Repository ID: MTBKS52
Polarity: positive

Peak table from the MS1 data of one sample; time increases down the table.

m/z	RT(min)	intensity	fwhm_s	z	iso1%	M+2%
484.251	4.50	1.4e1	3	-	-	-
497.242	4.50	6.1e0	5	-	-	-
654.145	4.51	2.2e1	4	-	-	-
715.143	4.52	4.2e1	3	-	-	-
169.982	4.52	9.2e0	4	-	-	-
684.357	4.52	4.9e0	4	-	-	-
140.963	4.52	4.1e0	5	-	-	-
587.181	4.53	5.1e0	4	-	-	-
171.155	4.53	5.1e0	4	-	-	-
564.379	4.55	2.6e1	3	-	-	-
102.094	4.55	2.5e1	4	-	-	-
142.964	4.55	1.0e1	9	-	-	-
597.180	4.55	1.0e1	4	-	-	-
235.181	4.55	7.7e0	5	-	-	-
147.052	4.55	7.1e0	2	-	-	-
434.129	4.56	3.6e1	2	-	-	-
129.956	4.56	4.1e0	3	-	-	-
158.009	4.57	1.2e1	4	-	-	-
112.023	4.57	1.1e1	3	-	-	-
757.213	4.57	2.9e1	3	-	-	-
182.986	4.57	2.1e1	5	-	-	-
130.973	4.58	3.3e1	20	-	-	-
171.994	4.58	6.1e0	4	-	-	-
111.023	4.59	3.6e1	12	-	-	-
128.959	4.60	3.6e1	14	-	-	-
115.968	4.60	1.7e1	11	-	-	-
107.071	4.60	6.1e0	9	-	-	-
117.948	4.63	5.1e0	4	-	-	-
223.996	4.63	5.1e0	2	-	-	-
481.239	4.63	4.1e0	4	-	-	-
137.064	4.65	2.3e1	3	-	-	-
595.183	4.66	3.7e1	7	1	32	-
112.020	4.66	1.8e1	5	-	-	-
169.988	4.66	1.0e1	4	-	-	-
117.966	4.67	6.1e0	6	-	-	-
608.390	4.68	1.3e1	4	-	-	-
540.257	4.68	1.5e1	4	-	-	-
102.097	4.69	3.1e1	35	-	-	-
344.272	4.69	8.1e0	4	-	-	-
557.173	4.71	1.9e1	3	-	-	-
